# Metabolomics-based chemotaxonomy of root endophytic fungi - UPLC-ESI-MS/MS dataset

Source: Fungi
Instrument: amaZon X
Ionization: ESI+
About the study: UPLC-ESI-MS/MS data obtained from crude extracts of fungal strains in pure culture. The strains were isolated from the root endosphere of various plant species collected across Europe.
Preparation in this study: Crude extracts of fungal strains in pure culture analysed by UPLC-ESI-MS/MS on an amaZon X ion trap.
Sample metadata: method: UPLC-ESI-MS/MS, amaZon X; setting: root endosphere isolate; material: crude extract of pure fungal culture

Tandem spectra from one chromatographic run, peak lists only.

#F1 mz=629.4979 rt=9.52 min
{"peak_mz": [348.0292, 350.0731, 353.3897, 393.2093, 481.1838, 583.2378, 596.1548, 601.5098, 609.9993, 610.2702, 611.2421, 611.5106, 612.2038, 613.2214], "y": [34, 49, 22, 23, 31, 43, 39, 25, 41, 70, 100, 40, 76, 53]}

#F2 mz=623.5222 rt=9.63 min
{"peak_mz": [369.1283, 370.1459, 423.2046, 424.1870, 441.1591, 477.2720, 478.2115, 495.1650, 496.2184, 551.1793, 552.1669, 569.1850, 570.2390, 605.3793], "y": [38, 7, 100, 13, 15, 34, 10, 58, 14, 81, 21, 77, 12, 8]}

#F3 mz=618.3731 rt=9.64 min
{"peak_mz": [213.9449, 232.0833, 261.1741, 283.0968, 401.1595, 402.2041, 471.2858, 529.1984, 530.2079, 583.2017, 599.3313, 600.2887, 601.2078, 602.1985], "y": [7, 7, 10, 7, 11, 11, 7, 15, 6, 12, 20, 41, 100, 28]}

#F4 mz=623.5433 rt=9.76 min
{"peak_mz": [369.1366, 423.1233, 457.4926, 469.1802, 477.2696, 495.2742, 496.2484, 551.1212, 569.1165, 587.2819, 594.8660, 604.2997, 605.0865, 605.3814], "y": [52, 100, 28, 59, 46, 49, 27, 63, 37, 43, 32, 49, 53, 54]}

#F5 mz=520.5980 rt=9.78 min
{"peak_mz": [184.0521, 502.2814, 503.2739, 504.3360], "y": [25, 100, 26, 4]}

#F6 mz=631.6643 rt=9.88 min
{"peak_mz": [214.0914, 232.0903, 275.2236, 283.1238, 331.2567, 349.2643, 372.2694, 377.1336, 400.2592, 467.2745, 485.2739, 613.2927, 614.2899, 615.2811], "y": [13, 37, 44, 11, 28, 14, 11, 12, 28, 15, 24, 34, 100, 27]}

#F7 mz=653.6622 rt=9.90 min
{"peak_mz": [349.1351, 405.1349, 506.3698, 507.3182, 508.3210, 525.3046, 526.3053, 527.4122, 538.3370, 608.3001, 609.2766, 636.3239, 637.3223, 638.2654], "y": [8, 12, 14, 51, 17, 60, 25, 11, 11, 100, 43, 85, 34, 8]}

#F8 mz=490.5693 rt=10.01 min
{"peak_mz": [256.1319, 292.0563, 298.1545, 316.1500, 436.2643, 437.3250, 454.3068, 455.2832, 456.3250, 472.2688, 473.2739, 474.3223], "y": [2, 4, 2, 4, 17, 5, 77, 26, 5, 100, 24, 3]}

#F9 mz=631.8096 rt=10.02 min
{"peak_mz": [247.0978, 261.1865, 270.1259, 275.1973, 386.2588, 466.1136, 471.3146, 525.2167, 587.2278, 597.2585, 613.0386, 613.3406, 614.3178, 615.2243], "y": [31, 26, 15, 26, 21, 14, 22, 20, 18, 15, 20, 15, 100, 47]}

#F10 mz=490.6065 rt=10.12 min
{"peak_mz": [230.1082, 256.0700, 292.0471, 316.1166, 436.2448, 437.2679, 438.2645, 454.2827, 455.2597, 456.2344, 472.3029, 473.2715, 474.1962], "y": [3, 5, 5, 3, 17, 8, 3, 98, 33, 7, 100, 32, 4]}

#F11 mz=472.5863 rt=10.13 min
{"peak_mz": [236.1032, 274.0665, 316.1376, 342.1442, 454.2884, 455.2577, 456.2688], "y": [3, 3, 11, 3, 100, 30, 6]}

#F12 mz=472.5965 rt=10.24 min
{"peak_mz": [274.0330, 316.0582, 317.1463, 342.1962, 454.2705, 455.2610, 456.2479], "y": [2, 12, 3, 3, 100, 37, 6]}

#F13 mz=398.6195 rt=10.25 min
{"peak_mz": [296.2866, 338.3331, 339.3362, 350.3409, 368.2707, 380.3435, 381.3330, 382.3500], "y": [6, 100, 21, 2, 4, 92, 20, 4]}

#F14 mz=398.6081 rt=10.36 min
{"peak_mz": [296.3324, 297.3435, 299.0971, 338.3495, 339.3160, 352.3531, 368.3886, 380.3523, 381.3118, 382.3771], "y": [10, 3, 3, 98, 22, 2, 5, 100, 26, 2]}

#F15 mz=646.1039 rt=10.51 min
{"peak_mz": [275.2796, 289.2220, 414.2892, 416.1360, 441.2585, 517.2992, 564.9808, 610.2524, 626.1212, 626.3772, 627.3193, 628.2752, 629.3037, 644.2883], "y": [10, 13, 9, 9, 14, 8, 10, 10, 10, 14, 51, 50, 11, 100]}

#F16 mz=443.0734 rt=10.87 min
{"peak_mz": [167.0229, 259.1272, 296.3242, 315.1859, 316.2029, 363.2971, 393.2794, 394.2534, 395.0780, 407.2069, 423.3575, 424.3978, 425.2718, 426.2702], "y": [14, 9, 3, 19, 6, 8, 8, 3, 4, 4, 28, 100, 50, 13]}

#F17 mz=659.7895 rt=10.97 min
{"peak_mz": [232.0982, 283.1022, 303.3275, 304.3151, 359.2454, 377.2333, 428.2772, 495.3284, 513.3008, 624.2925, 641.3650, 642.3278, 643.3303, 644.3744], "y": [23, 9, 40, 9, 17, 17, 20, 12, 22, 12, 39, 100, 37, 8]}

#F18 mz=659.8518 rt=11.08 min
{"peak_mz": [214.0456, 232.0707, 283.1191, 303.2124, 304.2651, 341.2650, 359.2899, 428.3000, 513.3118, 514.3467, 641.2971, 642.3170, 643.4196, 644.3336], "y": [9, 35, 12, 45, 9, 10, 21, 13, 11, 10, 32, 100, 22, 18]}

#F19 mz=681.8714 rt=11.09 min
{"peak_mz": [534.3372, 535.3049, 536.3708, 537.3440, 553.3314, 554.3099, 555.3333, 566.3695, 636.3494, 637.3033, 638.3355, 664.3570, 665.2923, 666.3524], "y": [16, 34, 22, 35, 77, 20, 39, 16, 81, 45, 60, 100, 42, 22]}

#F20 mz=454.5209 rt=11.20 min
{"peak_mz": [218.0646, 230.0608, 231.0902, 244.0467, 256.0674, 286.1126, 298.1153, 300.0499, 314.1600, 324.0825, 340.0930, 436.2491, 437.2750, 438.2806], "y": [4, 30, 5, 3, 14, 7, 7, 3, 2, 3, 4, 100, 30, 5]}

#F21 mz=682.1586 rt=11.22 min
{"peak_mz": [535.3126, 536.3235, 539.3439, 541.3673, 553.3160, 554.3007, 555.3334, 636.3289, 637.3871, 638.3531, 662.3980, 664.3220, 665.3013, 666.3505], "y": [52, 28, 49, 27, 73, 34, 34, 100, 53, 29, 23, 90, 68, 29]}

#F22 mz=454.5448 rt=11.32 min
{"peak_mz": [218.0945, 230.0777, 231.0368, 244.0678, 256.0911, 286.1423, 298.1226, 300.1240, 314.0981, 324.1880, 422.2716, 436.2846, 437.2751, 438.2831], "y": [4, 30, 4, 2, 11, 9, 6, 3, 4, 3, 4, 100, 32, 11]}

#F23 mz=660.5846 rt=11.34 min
{"peak_mz": [218.1261, 233.0559, 303.2733, 336.1596, 354.1622, 359.2516, 428.3379, 449.2488, 515.2800, 549.2436, 641.3172, 642.3672, 643.3495, 644.3644], "y": [16, 7, 11, 100, 10, 4, 6, 25, 4, 63, 17, 22, 4, 5]}

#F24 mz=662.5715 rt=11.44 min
{"peak_mz": [218.1121, 219.0878, 236.0866, 336.1412, 337.1243, 354.1478, 449.2323, 450.1570, 549.2573, 550.2456, 551.2413], "y": [11, 3, 2, 98, 16, 12, 30, 6, 100, 27, 4]}

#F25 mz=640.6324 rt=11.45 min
{"peak_mz": [186.0410, 196.1008, 197.1191, 198.0675, 214.1087, 215.0828, 314.2170, 399.0780, 427.2164, 428.2670, 526.9296, 527.2473, 528.2504, 612.2684], "y": [4, 100, 6, 2, 37, 4, 3, 4, 27, 7, 3, 40, 17, 9]}

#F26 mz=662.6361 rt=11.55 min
{"peak_mz": [218.0902, 236.1217, 336.1146, 337.1295, 338.2336, 354.1628, 449.2244, 450.2175, 467.2292, 549.2448, 550.2419, 551.2338], "y": [15, 6, 100, 15, 3, 10, 37, 6, 3, 94, 31, 6]}

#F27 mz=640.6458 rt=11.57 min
{"peak_mz": [186.0869, 196.1108, 197.1349, 214.0831, 215.0429, 314.1571, 427.2187, 428.2574, 527.3014, 528.1523, 612.0372, 612.3087, 613.2929, 623.3054], "y": [8, 100, 11, 46, 4, 5, 26, 4, 33, 12, 3, 12, 7, 4]}

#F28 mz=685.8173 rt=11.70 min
{"peak_mz": [196.1463, 214.0959, 397.2109, 398.2267, 415.2466, 497.3019, 498.2986, 612.2839, 640.3284, 641.3101, 665.2568, 666.4302, 667.4143, 668.3787], "y": [11, 5, 20, 6, 18, 27, 6, 5, 100, 30, 7, 13, 55, 29]}

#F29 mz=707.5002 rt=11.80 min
{"peak_mz": [211.0100, 227.1013, 293.1892, 294.1720, 295.1535, 437.1639, 519.2729, 520.2775, 521.2733, 587.3185, 625.1557, 626.2795, 635.2849, 688.1667], "y": [6, 8, 39, 7, 4, 44, 100, 23, 13, 5, 4, 4, 7, 6]}

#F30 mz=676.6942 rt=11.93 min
{"peak_mz": [218.1099, 232.1275, 336.1446, 337.1461, 350.1406, 354.2009, 368.2014, 449.2324, 463.2467, 464.2470, 549.2335, 550.2690, 563.2859, 564.2578], "y": [13, 8, 79, 16, 43, 7, 7, 16, 30, 6, 43, 10, 100, 21]}

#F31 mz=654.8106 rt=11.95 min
{"peak_mz": [186.1716, 196.1056, 197.1685, 210.1527, 211.1981, 214.0970, 228.0900, 229.0852, 427.2376, 441.2222, 527.3068, 541.2069, 542.3573, 626.3220], "y": [6, 83, 19, 100, 9, 42, 27, 7, 15, 31, 28, 45, 7, 27]}

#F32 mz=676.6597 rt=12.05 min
{"peak_mz": [218.0732, 232.1384, 336.1335, 337.1075, 350.1752, 351.1730, 354.0903, 449.2122, 463.2458, 464.2374, 549.2691, 550.2291, 563.2339, 564.2503], "y": [15, 6, 84, 12, 52, 12, 6, 12, 26, 8, 53, 9, 100, 17]}

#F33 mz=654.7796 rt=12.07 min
{"peak_mz": [186.1566, 196.1349, 210.0922, 211.0660, 214.0738, 228.0860, 229.1836, 427.2372, 441.1912, 442.3269, 527.2383, 541.2318, 542.2335, 626.3344], "y": [7, 65, 100, 10, 39, 26, 7, 8, 17, 9, 16, 31, 8, 17]}

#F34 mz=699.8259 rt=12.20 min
{"peak_mz": [196.1445, 210.1676, 214.0860, 385.0611, 653.0851, 654.3132, 655.2744, 656.3808, 663.2966, 668.3588, 680.4049, 681.4747, 682.4320, 683.3142], "y": [6, 7, 4, 4, 5, 100, 26, 12, 5, 5, 10, 7, 15, 4]}

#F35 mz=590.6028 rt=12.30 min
{"peak_mz": [231.2780, 276.2828, 294.2376, 295.3292, 296.3196, 297.3699, 312.2590, 350.2967, 478.4844, 479.4379, 480.4088, 492.5290, 572.5086, 573.4533], "y": [5, 5, 13, 5, 18, 9, 15, 10, 6, 100, 34, 6, 18, 6]}

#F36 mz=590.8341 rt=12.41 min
{"peak_mz": [277.0882, 292.0314, 294.3218, 295.1641, 296.2849, 350.2794, 351.3125, 423.2076, 479.4100, 480.4236, 571.3488, 572.4752, 573.4193, 574.3243], "y": [6, 7, 8, 7, 12, 7, 6, 5, 100, 31, 7, 20, 10, 7]}

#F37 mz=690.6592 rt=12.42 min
{"peak_mz": [336.1510, 350.1854, 351.1556, 359.1998, 359.6949, 463.2477, 477.2624, 524.2914, 524.7816, 525.2573, 563.2521, 564.3063, 577.2640, 578.2819], "y": [47, 100, 21, 26, 13, 35, 19, 73, 35, 33, 99, 24, 79, 24]}

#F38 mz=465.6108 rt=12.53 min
{"peak_mz": [267.0215, 283.0537, 349.0225, 362.2512, 387.3971, 418.4594, 419.2403, 421.2009, 422.1934, 425.2402, 445.8071, 446.3330, 447.2873, 448.1731], "y": [9, 4, 14, 14, 7, 5, 6, 51, 22, 4, 16, 11, 100, 11]}

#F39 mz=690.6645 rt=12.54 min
{"peak_mz": [218.1131, 232.1145, 336.1441, 337.1492, 350.1537, 351.1158, 354.2349, 368.2186, 463.2434, 477.2807, 563.2665, 564.2991, 577.2737, 578.2067], "y": [8, 19, 46, 9, 100, 18, 7, 9, 34, 24, 85, 20, 58, 14]}

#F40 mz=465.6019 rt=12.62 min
{"peak_mz": [239.1062, 283.0602, 368.3969, 385.3084, 403.2152, 421.3614, 423.3222, 434.4453, 435.4818, 446.0988, 446.3679, 447.3651, 448.2836, 449.5086], "y": [24, 22, 18, 17, 30, 53, 22, 29, 19, 28, 22, 100, 38, 31]}

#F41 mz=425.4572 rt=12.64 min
{"peak_mz": [255.1303, 268.1115, 286.1306, 294.1303, 295.1720, 301.1599, 312.1480, 313.1560, 318.1994, 355.1556, 379.2675, 406.2244, 407.2408, 408.3213], "y": [12, 33, 8, 21, 6, 18, 30, 6, 11, 10, 9, 100, 44, 12]}

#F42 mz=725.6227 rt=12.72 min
{"peak_mz": [405.3400, 417.3133, 423.2924, 435.2728, 436.2914, 453.2744, 454.2607, 695.3914, 696.2528, 706.3063, 707.1826, 707.5182, 708.1774, 709.3477], "y": [12, 14, 10, 100, 27, 53, 11, 8, 5, 4, 6, 8, 8, 5]}

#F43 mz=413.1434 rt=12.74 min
{"peak_mz": [197.0845, 212.2554, 240.2062, 269.1074, 297.2466, 309.1449, 365.2416, 369.2555, 375.2631, 393.2705, 394.3026, 395.2440, 396.2611, 396.4795], "y": [10, 11, 9, 9, 17, 8, 7, 7, 8, 100, 60, 29, 14, 7]}

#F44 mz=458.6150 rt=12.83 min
{"peak_mz": [212.2062, 296.2694, 297.3308, 366.4024, 398.3728, 399.3205, 413.3613, 421.2281, 423.4553, 432.3427, 439.3151, 440.2842, 441.3669, 442.2029], "y": [22, 7, 8, 100, 8, 12, 15, 17, 10, 10, 45, 45, 23, 10]}

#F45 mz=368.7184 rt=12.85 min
{"peak_mz": [143.1779, 153.1469, 161.1051, 185.1469, 233.1639, 256.1780, 272.2091, 296.2571, 305.1501, 326.0359, 333.1154, 338.2094, 350.2732, 354.0846], "y": [28, 16, 25, 20, 21, 22, 16, 50, 44, 45, 16, 22, 100, 17]}

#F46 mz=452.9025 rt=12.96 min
{"peak_mz": [184.1558, 225.0795, 295.0453, 309.1510, 310.3380, 312.3705, 313.3620, 325.1167, 411.2069, 413.2113, 432.3677, 433.2017, 434.4640, 435.3983], "y": [5, 4, 4, 15, 10, 100, 26, 10, 18, 11, 3, 6, 3, 3]}

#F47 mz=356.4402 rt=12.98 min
{"peak_mz": [296.3038, 297.3406, 338.3048, 339.3151], "y": [62, 13, 100, 26]}

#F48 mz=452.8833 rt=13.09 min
{"peak_mz": [295.0820, 296.3334, 309.1290, 310.3167, 312.3535, 325.1396, 410.2495, 411.1747, 413.2075, 431.8709, 433.2899, 435.0013, 435.3574, 436.2627], "y": [4, 12, 12, 15, 100, 11, 4, 11, 13, 6, 6, 8, 4, 7]}

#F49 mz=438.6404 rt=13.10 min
{"peak_mz": [214.0264, 215.0330, 240.0567, 270.1509, 282.1262, 284.1232, 296.3248, 297.1690, 298.1469, 308.0941, 326.1981, 420.2841, 421.2932, 422.3601], "y": [24, 4, 10, 8, 8, 3, 13, 4, 4, 4, 3, 100, 48, 10]}

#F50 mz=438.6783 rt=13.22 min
{"peak_mz": [214.1081, 240.2349, 296.3197, 297.3173, 298.2847, 420.2935, 421.3090, 422.4502], "y": [7, 3, 100, 23, 2, 21, 7, 4]}

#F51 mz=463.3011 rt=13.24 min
{"peak_mz": [246.9495, 247.9526, 270.8989, 296.2885, 355.1653, 356.2332, 392.1781, 399.2269, 417.3191, 443.3179, 444.1255, 445.1841, 446.2249, 447.3665], "y": [59, 18, 22, 46, 100, 13, 14, 30, 37, 16, 22, 59, 19, 21]}

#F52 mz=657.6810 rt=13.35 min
{"peak_mz": [346.1891, 375.1835, 418.9225, 483.3092, 539.1747, 557.2111, 591.1208, 593.0674, 637.3500, 638.3641, 639.3556, 640.3115, 641.3094, 655.3529], "y": [14, 100, 13, 13, 14, 16, 17, 16, 16, 33, 25, 51, 14, 12]}

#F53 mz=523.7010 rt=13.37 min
{"peak_mz": [209.0383, 210.0609, 211.0657, 212.0669, 267.0773, 313.2001, 365.2939, 366.2778, 403.2357, 463.2661, 464.2560, 465.3404, 504.3508, 505.3486], "y": [13, 7, 70, 7, 9, 11, 8, 7, 24, 100, 28, 10, 7, 7]}

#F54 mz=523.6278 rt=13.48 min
{"peak_mz": [211.0387, 212.0232, 249.1238, 265.0219, 267.1008, 313.3026, 329.0219, 387.2719, 404.1471, 458.3049, 463.4624, 482.6792, 505.3284, 514.9906], "y": [100, 22, 21, 17, 46, 55, 14, 14, 13, 19, 34, 30, 50, 26]}

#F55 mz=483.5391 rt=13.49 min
{"peak_mz": [143.0814, 153.0778, 171.0454, 174.9288, 189.0573, 227.0782, 228.0414, 232.9909, 437.4026, 438.2892, 464.9818, 465.3599], "y": [2, 2, 12, 2, 19, 100, 15, 2, 3, 4, 5, 5]}

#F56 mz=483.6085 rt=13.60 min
{"peak_mz": [171.0555, 189.0120, 217.1994, 227.0970, 228.0232, 283.0887, 359.0013, 363.3239, 364.1203, 368.4190, 464.3516, 465.2937, 466.4602, 467.2915], "y": [14, 21, 5, 100, 8, 12, 6, 5, 4, 5, 7, 11, 13, 5]}

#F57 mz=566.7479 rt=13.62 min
{"peak_mz": [341.3043, 342.3144, 359.1857, 385.7653, 386.2646, 387.2672, 387.7681, 388.2458, 388.7338, 389.2237, 410.7094, 415.1661, 507.1882, 509.2137], "y": [72, 13, 5, 6, 4, 100, 39, 39, 10, 5, 3, 7, 7, 6]}

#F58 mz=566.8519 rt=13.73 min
{"peak_mz": [177.0621, 313.2347, 327.1874, 341.3079, 357.2268, 387.7089, 440.3097, 507.3496, 511.3401, 547.3752, 548.3598, 549.2915, 550.4333, 551.3593], "y": [4, 6, 16, 3, 12, 4, 6, 7, 6, 6, 8, 4, 8, 100]}

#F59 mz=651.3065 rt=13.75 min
{"peak_mz": [395.1607, 463.2322, 491.2884, 505.3116, 506.3428, 601.4814, 602.5365, 603.5388, 613.3207, 614.3257, 615.3276, 632.3128, 634.2982, 649.3963], "y": [11, 6, 6, 34, 7, 12, 8, 8, 100, 43, 8, 8, 8, 7]}

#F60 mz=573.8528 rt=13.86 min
{"peak_mz": [259.2408, 280.2786, 296.2853, 376.2713, 486.4039, 528.3147, 529.3148, 536.3462, 538.4606, 539.4797, 554.3267, 555.2468, 556.4818, 557.4796], "y": [9, 16, 19, 9, 11, 32, 28, 12, 32, 16, 42, 20, 100, 32]}

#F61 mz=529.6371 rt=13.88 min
{"peak_mz": [189.0354, 232.0685, 296.3262, 360.4096, 361.3869, 473.2021, 483.2134, 485.2440, 510.3083, 510.4813, 511.3157, 512.2614, 512.4460, 513.3195], "y": [13, 28, 16, 57, 18, 15, 26, 25, 100, 36, 52, 27, 12, 15]}

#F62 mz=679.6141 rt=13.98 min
{"peak_mz": [197.0848, 211.1114, 213.0485, 227.0750, 235.1278, 249.0733, 423.1771, 424.1287, 483.5353, 491.3127, 492.2653, 493.1980, 505.2947, 506.3120], "y": [4, 5, 4, 10, 6, 15, 69, 6, 4, 88, 30, 3, 100, 29]}

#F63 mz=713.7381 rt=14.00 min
{"peak_mz": [213.1057, 401.0667, 403.1231, 411.2021, 457.0533, 463.1147, 475.1018, 481.3922, 483.2136, 525.2651, 527.2095, 539.2724, 540.2018, 541.2085], "y": [19, 76, 18, 52, 70, 17, 28, 33, 31, 100, 30, 86, 33, 33]}

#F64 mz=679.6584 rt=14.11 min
{"peak_mz": [227.1073, 249.0349, 336.1288, 423.1630, 424.1785, 489.3669, 491.3279, 492.4008, 505.3281, 506.2993, 523.2729, 564.2774, 567.3330, 677.4001], "y": [11, 9, 8, 49, 12, 8, 77, 14, 100, 24, 7, 7, 7, 22]}

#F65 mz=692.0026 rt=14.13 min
{"peak_mz": [211.0803, 227.0906, 249.0654, 397.2757, 415.2293, 437.1970, 438.1439, 483.3854, 503.3818, 505.3385, 506.2800, 653.4392, 654.4600, 671.3030], "y": [12, 14, 13, 5, 3, 36, 4, 4, 6, 100, 16, 3, 3, 4]}

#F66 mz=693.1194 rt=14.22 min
{"peak_mz": [211.0537, 227.0661, 228.1609, 249.0366, 339.3031, 435.1922, 437.1502, 438.1805, 483.3352, 503.2430, 505.3203, 506.3131, 507.2892, 673.8660], "y": [14, 9, 3, 9, 2, 6, 38, 5, 4, 4, 100, 17, 3, 3]}

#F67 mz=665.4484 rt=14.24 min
{"peak_mz": [211.0784, 227.0419, 249.1121, 409.1977, 410.2455, 411.1915, 455.4340, 477.3174, 478.3507, 479.3483, 489.3559, 491.2865, 505.3066, 506.2142], "y": [5, 9, 7, 54, 7, 5, 8, 100, 18, 9, 10, 7, 46, 9]}

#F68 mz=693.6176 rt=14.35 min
{"peak_mz": [211.0453, 227.1438, 249.0127, 435.1793, 437.1880, 438.1387, 503.3196, 505.3033, 506.3095, 519.3092, 629.0217, 674.4403, 691.2766, 691.4764], "y": [13, 8, 8, 3, 39, 5, 3, 100, 23, 5, 3, 4, 3, 5]}

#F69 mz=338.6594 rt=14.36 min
{"peak_mz": [109.0973, 125.1202, 135.0776, 149.1046, 151.0223, 163.1077, 191.1300, 240.2961, 254.1953, 268.2676, 303.2708, 304.3533, 321.2632, 322.2986], "y": [6, 6, 10, 10, 8, 13, 16, 6, 12, 6, 85, 18, 100, 26]}

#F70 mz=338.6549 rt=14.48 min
{"peak_mz": [109.0985, 125.1234, 135.0999, 149.1266, 163.1658, 177.1434, 205.1522, 226.2489, 240.1635, 296.3444, 303.2860, 304.2722, 321.2827, 322.2927], "y": [6, 5, 13, 15, 10, 11, 8, 7, 9, 10, 70, 15, 100, 16]}

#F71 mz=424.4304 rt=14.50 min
{"peak_mz": [195.0496, 296.3560, 350.2608, 351.3673, 364.3588, 365.2780, 377.3155, 378.3372, 394.3515, 396.3602, 404.3819, 405.3708, 406.3543, 407.3442], "y": [5, 12, 11, 6, 17, 6, 8, 5, 9, 6, 27, 10, 100, 36]}

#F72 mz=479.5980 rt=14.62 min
{"peak_mz": [197.0491, 198.0777, 296.2580, 298.1945, 353.1978, 354.2429, 379.2879, 422.3860, 432.2833, 433.2769, 457.2263, 457.7808, 460.3811, 462.4101], "y": [100, 9, 11, 6, 12, 6, 6, 5, 9, 6, 12, 7, 11, 12]}

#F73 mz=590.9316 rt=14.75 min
{"peak_mz": [294.2982, 295.3251, 296.2933, 310.3301, 312.3035, 313.3135, 338.3319, 339.3824, 519.3621, 554.0541, 572.6145, 573.2170, 573.5864, 574.5610], "y": [26, 9, 23, 10, 100, 26, 46, 12, 3, 4, 32, 4, 21, 4]}

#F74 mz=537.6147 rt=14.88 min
{"peak_mz": [197.0797, 213.0728, 255.1076, 256.0966, 296.3204, 297.2834, 467.4560, 491.3860], "y": [10, 9, 100, 11, 3, 3, 2, 5]}

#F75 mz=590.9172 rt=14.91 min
{"peak_mz": [294.2715, 296.3322, 312.3267, 313.3429, 338.3390, 450.4145, 545.4941, 571.3889, 572.3340, 572.5995, 573.6279, 574.0792, 574.2798, 589.3386], "y": [43, 28, 100, 30, 60, 14, 15, 17, 16, 46, 19, 13, 21, 38]}

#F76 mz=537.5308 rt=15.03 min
{"peak_mz": [197.0671, 213.0296, 255.1182, 256.1472, 296.3160, 297.3165, 369.3366, 401.2544, 477.2792, 491.3792, 492.3421, 497.1442, 506.3879, 520.2914], "y": [8, 7, 100, 13, 14, 4, 4, 7, 4, 5, 5, 10, 5, 6]}

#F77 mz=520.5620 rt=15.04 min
{"peak_mz": [192.0306, 193.0214, 296.3521, 394.3927, 395.3752, 404.3652, 405.3834, 412.3091, 446.3965, 470.3769, 471.3528, 488.3618, 489.3372, 490.3256], "y": [17, 3, 3, 8, 2, 18, 6, 2, 4, 33, 10, 100, 32, 5]}

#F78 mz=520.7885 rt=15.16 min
{"peak_mz": [192.0342, 193.0055, 196.9739, 239.0706, 394.4402, 404.3588, 405.3700, 461.3242, 470.3870, 471.3884, 488.3645, 489.3262, 490.3393], "y": [14, 2, 3, 3, 3, 20, 8, 3, 27, 10, 100, 30, 7]}

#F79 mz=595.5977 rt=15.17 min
{"peak_mz": [213.0236, 255.1121, 256.0670, 271.0823, 271.2811, 272.1260, 313.1406, 314.1721, 577.1699, 578.2781], "y": [3, 23, 3, 10, 3, 3, 100, 15, 5, 2]}

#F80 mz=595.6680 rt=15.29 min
{"peak_mz": [255.0948, 256.1393, 271.1523, 313.1476, 314.1126, 422.2606, 522.3452, 523.3775, 576.6692, 577.3654, 578.2883], "y": [30, 6, 15, 100, 11, 2, 4, 2, 3, 3, 4]}

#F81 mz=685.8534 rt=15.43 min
{"peak_mz": [243.1156, 430.1246, 433.3966, 515.2771, 544.4285, 599.2151, 611.3892, 612.2773, 640.2558, 641.0522, 641.3074, 643.2795, 653.4500, 675.3611], "y": [11, 11, 13, 57, 12, 15, 14, 23, 100, 11, 12, 17, 17, 22]}

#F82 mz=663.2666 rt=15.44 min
{"peak_mz": [336.2054, 337.1694, 405.1873, 449.2419, 489.3987, 490.3387, 495.2306, 496.2512, 549.2899, 550.2927, 551.3064, 552.3011, 607.3034, 608.3455], "y": [15, 3, 11, 5, 17, 6, 42, 26, 25, 7, 100, 35, 94, 28]}

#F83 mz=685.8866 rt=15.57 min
{"peak_mz": [427.3024, 428.9991, 515.7128, 599.2013, 600.3732, 636.2750, 639.6177, 640.3187, 641.2833, 642.2570, 651.3969, 667.2617, 668.0743, 668.2472], "y": [7, 6, 6, 12, 6, 7, 8, 100, 29, 9, 10, 8, 7, 7]}

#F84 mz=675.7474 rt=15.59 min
{"peak_mz": [218.0558, 323.2554, 336.1285, 337.1100, 350.0726, 351.0789, 419.1090, 449.1816, 463.2709, 541.3657, 549.3127, 563.2708, 564.2911, 656.5396], "y": [20, 12, 100, 10, 44, 10, 19, 17, 37, 21, 11, 75, 16, 14]}

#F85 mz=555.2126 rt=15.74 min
{"peak_mz": [296.3669, 314.3493, 327.1227, 352.3835, 371.1964, 456.3933, 511.1895, 512.4344, 520.3813, 523.3344, 524.3680, 528.3397, 536.4236, 538.3623], "y": [61, 50, 31, 18, 16, 69, 26, 24, 18, 44, 24, 24, 30, 100]}

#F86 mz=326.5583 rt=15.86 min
{"peak_mz": [184.1446, 186.1790, 187.1891, 231.0175, 285.1473, 296.2073], "y": [10, 100, 11, 4, 3, 5]}

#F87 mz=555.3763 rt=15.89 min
{"peak_mz": [313.1280, 314.2906, 327.1351, 371.1882, 378.3787, 394.3158, 483.2646, 493.1426, 518.5551, 520.4044, 536.4164, 537.3180, 538.4760, 553.3714], "y": [100, 36, 34, 75, 40, 27, 31, 33, 28, 32, 44, 49, 47, 71]}

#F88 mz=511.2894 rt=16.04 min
{"peak_mz": [283.1831, 284.2052, 296.3144, 310.3677, 324.2982, 327.1332, 440.5112, 449.2312, 452.3217, 455.2072, 467.3159, 492.3839, 493.0937, 495.2748], "y": [100, 29, 24, 18, 29, 65, 17, 19, 16, 19, 44, 31, 16, 20]}

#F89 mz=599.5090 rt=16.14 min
{"peak_mz": [271.3035, 285.1121, 313.1353, 314.1513, 371.1578, 372.2092, 415.2088, 493.1785, 511.2377, 512.1778, 553.4532, 555.1298, 581.2766, 582.1520], "y": [34, 29, 61, 88, 53, 32, 35, 34, 36, 29, 53, 100, 58, 40]}

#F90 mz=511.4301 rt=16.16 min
{"peak_mz": [256.1861, 283.1223, 284.2658, 289.2218, 327.1176, 358.2750, 363.1792, 368.2642, 454.3694, 480.2031, 493.2702, 494.3121, 494.9263, 495.3026], "y": [31, 100, 43, 30, 74, 40, 32, 43, 77, 29, 54, 43, 35, 51]}

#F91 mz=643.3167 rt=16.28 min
{"peak_mz": [216.0530, 345.2094, 413.1845, 497.5843, 555.2787, 573.3655, 583.3098, 599.3329, 600.2275, 601.3344, 607.3646, 608.4310, 640.2812, 641.4324], "y": [41, 37, 73, 40, 41, 41, 61, 100, 56, 49, 40, 48, 46, 65]}
